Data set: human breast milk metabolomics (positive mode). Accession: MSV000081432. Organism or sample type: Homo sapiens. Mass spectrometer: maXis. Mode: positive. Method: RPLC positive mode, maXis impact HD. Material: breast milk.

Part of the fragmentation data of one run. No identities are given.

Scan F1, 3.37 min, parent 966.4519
{"data": [[203.1024, 52], [213.0867, 81], [231.0984, 100], [243.1313, 58], [310.1750, 70], [326.1718, 96], [344.1808, 44], [540.2652, 65], [542.2426, 54], [560.2554, 42]]}

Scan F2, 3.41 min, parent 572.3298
{"data": [[110.0709, 49], [183.1495, 100], [211.1450, 59], [252.1087, 34], [282.1799, 42], [308.1824, 25], [365.2053, 35], [413.7314, 15], [448.2292, 23], [519.2635, 17]]}

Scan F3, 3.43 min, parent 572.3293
{"data": [[110.0713, 60], [183.1494, 100], [184.1515, 27], [211.1447, 77], [252.1078, 22], [282.1781, 27], [334.1896, 20], [365.2054, 35], [365.7075, 20], [448.2244, 19]]}

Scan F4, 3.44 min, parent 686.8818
{"data": [[110.0703, 29], [119.0813, 100], [178.0519, 29], [183.1482, 59], [195.0771, 44], [205.1173, 32], [211.1445, 43], [230.1139, 70], [282.1795, 28], [666.3538, 35]]}

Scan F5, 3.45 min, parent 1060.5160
{"data": [[133.0617, 100], [140.0825, 28], [204.0861, 30], [231.0967, 27], [578.6833, 32], [651.9146, 26], [767.8176, 33], [1035.7396, 28], [1036.0205, 31], [1056.5123, 25]]}

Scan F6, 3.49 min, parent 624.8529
{"data": [[115.0865, 4], [226.1194, 4], [413.9770, 5], [415.9756, 4], [477.9875, 10], [540.0014, 13], [541.0085, 6], [558.0233, 5], [622.0295, 100], [623.0315, 32]]}

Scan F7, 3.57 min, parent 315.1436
{"data": [[102.0884, 12], [105.0704, 10], [124.0294, 10], [133.0648, 100], [134.0730, 9], [149.0612, 15], [170.0356, 11], [179.9661, 9], [226.0952, 9], [245.0997, 10]]}

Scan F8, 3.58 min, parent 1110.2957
{"data": [[133.0603, 16], [183.1471, 17], [189.1246, 14], [204.0859, 16], [211.1443, 54], [286.1761, 100], [287.1790, 19], [385.2438, 22], [961.4741, 16], [981.2027, 14]]}

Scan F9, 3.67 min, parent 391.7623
{"data": [[102.0904, 100], [110.1006, 12], [123.0794, 11], [123.1162, 36], [124.1203, 18], [128.1104, 16], [180.1395, 23], [184.1694, 19], [199.0970, 25], [298.1651, 60]]}

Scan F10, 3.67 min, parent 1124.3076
{"data": [[183.1480, 32], [186.0735, 12], [199.0909, 8], [211.1442, 23], [228.1708, 100], [229.1716, 25], [261.1573, 11], [310.2112, 15], [327.2356, 8], [355.2010, 11]]}

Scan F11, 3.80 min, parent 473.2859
{"data": [[69.9507, 11], [102.0912, 100], [121.1036, 11], [123.1184, 16], [125.0958, 12], [192.0125, 10], [202.1119, 12], [304.2047, 11], [314.9242, 11], [473.2816, 32]]}

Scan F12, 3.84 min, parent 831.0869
{"data": [[86.1003, 26], [171.0759, 17], [183.1490, 18], [189.1219, 16], [203.0612, 19], [211.1446, 25], [286.1754, 100], [287.1784, 31], [371.3593, 16], [373.1727, 16]]}

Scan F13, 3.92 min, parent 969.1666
{"data": [[311.0807, 11], [333.0602, 17], [334.0607, 9], [355.0381, 8], [385.0451, 17], [659.0953, 100], [660.0976, 37], [661.0943, 25], [677.1010, 7], [681.0963, 8]]}

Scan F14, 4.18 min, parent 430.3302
{"data": [[88.9785, 12], [102.0959, 10], [204.8924, 10], [231.0295, 11], [233.1221, 13], [267.1870, 10], [366.8452, 11], [394.9522, 13], [395.8535, 11], [430.3306, 100]]}

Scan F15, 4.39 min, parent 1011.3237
{"data": [[141.1044, 48], [169.0978, 88], [169.1328, 92], [226.1189, 100], [268.1658, 84], [318.1787, 46], [410.2389, 49], [566.3346, 44], [770.4221, 60], [883.5067, 47]]}

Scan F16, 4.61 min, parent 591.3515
{"data": [[105.0735, 4], [117.0707, 3], [233.1331, 25], [278.1900, 100], [279.1929, 36]]}

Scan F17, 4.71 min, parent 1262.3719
{"data": [[138.0534, 36], [169.1331, 53], [183.1528, 40], [211.1458, 41], [226.1189, 100], [268.1639, 57], [344.1953, 56], [367.2297, 42], [473.2354, 36], [1072.0571, 40]]}

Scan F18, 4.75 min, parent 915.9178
{"data": [[115.0884, 58], [129.1007, 51], [183.1494, 53], [198.1263, 43], [211.1432, 50], [226.1195, 100], [233.1309, 58], [261.1211, 41], [367.2381, 39], [437.2147, 36]]}

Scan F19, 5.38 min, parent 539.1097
{"data": [[406.0599, 8], [409.0522, 15], [413.9516, 8], [423.0975, 8], [450.0799, 12], [451.0922, 9], [480.1074, 11], [481.1007, 10], [509.0937, 7], [539.1098, 100]]}

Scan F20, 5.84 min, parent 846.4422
{"data": [[107.0857, 8], [119.0856, 100], [120.0884, 13], [129.0556, 7], [135.0806, 42], [136.0841, 6], [281.1384, 32], [415.2117, 82], [416.2140, 20], [437.1919, 30]]}

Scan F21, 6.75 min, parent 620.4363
{"data": [[233.1946, 27], [311.9569, 21], [354.9346, 18], [391.9695, 26], [413.9749, 34], [476.0052, 25], [477.9886, 33], [540.0016, 100], [541.0054, 27], [558.0142, 57]]}

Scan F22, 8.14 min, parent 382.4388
{"data": [[90.9733, 8], [126.0543, 7], [155.0872, 7], [175.1057, 7], [184.0799, 8], [187.0070, 7], [214.2518, 23], [289.7520, 8], [336.8170, 7], [382.4377, 100]]}

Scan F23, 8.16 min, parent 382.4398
{"data": [[112.9637, 10], [115.9581, 10], [121.1022, 9], [177.0020, 9], [181.0474, 10], [214.2588, 13], [320.8027, 10], [343.9204, 12], [347.8095, 10], [382.4394, 100]]}

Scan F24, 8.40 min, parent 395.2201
{"data": [[142.9997, 42], [170.9942, 57], [173.0100, 31], [174.9894, 100], [184.0720, 45], [185.0146, 24], [201.0189, 28], [203.0220, 25], [264.2666, 25], [367.2003, 25]]}

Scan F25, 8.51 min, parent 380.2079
{"data": [[143.0003, 48], [145.0146, 45], [153.0220, 46], [157.0121, 38], [170.9952, 41], [174.9884, 62], [185.0097, 65], [187.0055, 37], [189.0052, 100], [199.0260, 49]]}

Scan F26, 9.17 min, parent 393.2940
{"data": [[61.0301, 4], [65.9570, 4], [95.0852, 4], [149.0226, 100], [150.0257, 5], [167.0332, 6], [184.0721, 24], [264.2660, 13], [265.2699, 6], [393.2938, 8]]}

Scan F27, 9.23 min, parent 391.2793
{"data": [[107.0919, 14], [109.1019, 12], [124.9962, 12], [137.1012, 13], [149.0232, 100], [184.0725, 61], [199.0572, 11], [236.2325, 11], [249.2265, 12], [389.2563, 21]]}

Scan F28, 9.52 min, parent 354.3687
{"data": [[88.0737, 17], [121.1014, 9], [148.0879, 8], [157.0805, 8], [162.9137, 8], [172.0976, 14], [217.1911, 9], [284.2906, 31], [285.2974, 12], [354.3680, 100]]}

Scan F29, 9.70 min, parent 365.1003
{"data": [[81.0719, 12], [107.0831, 11], [109.1008, 11], [121.1076, 9], [134.9997, 11], [184.8894, 16], [305.0819, 10], [307.1478, 10], [347.0924, 10], [365.1010, 100]]}

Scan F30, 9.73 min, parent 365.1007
{"data": [[90.9761, 16], [123.0381, 9], [125.0907, 9], [175.1459, 9], [182.8932, 9], [184.8894, 33], [190.0867, 9], [305.0828, 10], [363.1999, 14], [365.0994, 100]]}
